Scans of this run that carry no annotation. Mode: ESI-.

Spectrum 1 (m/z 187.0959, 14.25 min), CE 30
<pre>
- 59.0119 (43),
- 61.9866 (97),
- 97.0639 (50),
- 99.9240 (167),
- 99.9471 (47),
- 115.9189 (91),
- 116.9268 (65),
- 122.8922 (111),
- 125.0953 (999),
- 125.8713 (338),
- 126.0986 (59),
- 141.8663 (419),
- 143.8818 (51),
- 143.8971 (45),
- 143.9370 (95),
- 157.8613 (236),
- 158.8911 (45),
- 159.8768 (265),
- 159.8916 (61),
- 169.0849 (41),
- 187.0959 (818)
</pre>

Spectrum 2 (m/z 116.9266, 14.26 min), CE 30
<pre>
- 72.0073 (6),
- 73.0277 (150),
- 74.0227 (10),
- 99.0070 (19),
- 99.9239 (141),
- 100.9242 (15),
- 116.9266 (999)
</pre>

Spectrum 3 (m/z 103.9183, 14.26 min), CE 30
<pre>
- 59.0120 (33),
- 72.9913 (75),
- 74.0230 (5),
- 75.0068 (64),
- 87.9237 (23),
- 103.9183 (999)
</pre>

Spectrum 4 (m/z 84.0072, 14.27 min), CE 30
<pre>
- 57.0326 (275),
- 57.9916 (999),
- 70.8948 (207),
- 84.0070 (357)
</pre>

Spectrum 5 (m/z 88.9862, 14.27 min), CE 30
<pre>
- 59.0120 (178),
- 60.9913 (999),
- 71.0119 (249),
- 87.0069 (253),
- 88.9862 (599)
</pre>

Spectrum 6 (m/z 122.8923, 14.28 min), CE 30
<pre>
- 67.0282 (38),
- 69.0300 (51),
- 69.0335 (61),
- 82.0277 (50),
- 82.0391 (38),
- 87.9234 (353),
- 94.0277 (270),
- 95.0119 (925),
- 96.0436 (79),
- 105.9340 (162),
- 122.8923 (999)
</pre>

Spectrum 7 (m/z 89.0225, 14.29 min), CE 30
<pre>
- 59.0121 (17),
- 60.9913 (130),
- 71.0120 (30),
- 87.0070 (20),
- 89.0225 (999)
</pre>

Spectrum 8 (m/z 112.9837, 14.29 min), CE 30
<pre>
- 68.9939 (999),
- 69.0328 (83),
- 85.0275 (65),
- 86.0228 (49),
- 96.0070 (51),
- 112.9841 (75)
</pre>

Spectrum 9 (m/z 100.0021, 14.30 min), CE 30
<pre>
- 57.0328 (539),
- 59.0119 (134),
- 71.0120 (45),
- 72.9913 (911),
- 73.0278 (228),
- 100.0021 (999)
</pre>

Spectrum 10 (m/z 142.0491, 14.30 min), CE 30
<pre>
- 81.0441 (37),
- 85.0274 (44),
- 99.0431 (243),
- 123.9003 (60),
- 142.0491 (999)
</pre>

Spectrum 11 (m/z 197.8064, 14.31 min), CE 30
<pre>
- 61.9866 (37),
- 103.9183 (201),
- 122.8924 (54),
- 123.9002 (43),
- 141.9106 (91),
- 160.8403 (320),
- 162.8373 (859),
- 169.9057 (40),
- 197.8064 (999)
</pre>

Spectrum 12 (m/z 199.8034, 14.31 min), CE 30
<pre>
- 61.9864 (26),
- 103.9184 (143),
- 124.8893 (39),
- 143.9078 (73),
- 162.8373 (654),
- 164.8343 (551),
- 199.8034 (999)
</pre>

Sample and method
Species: Homo sapiens
Preparation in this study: Cell extracts dried and redissolved in 50% acetonitrile; UPLC HSS T3 column, water/acetonitrile with 0.1% formic acid gradient; Q-Exactive Plus, positive and negative ESI separately, m/z 70-1050.
This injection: genotype: wild type (negative control shRNA); time: 72 h pyruvate deprivation; strain: RKO; method: negative mode, HSS T3 reversed phase; material: colorectal cancer cells; treatment: nicotinamide 10 mM for 6 h, then pyruvate deprivation
Project: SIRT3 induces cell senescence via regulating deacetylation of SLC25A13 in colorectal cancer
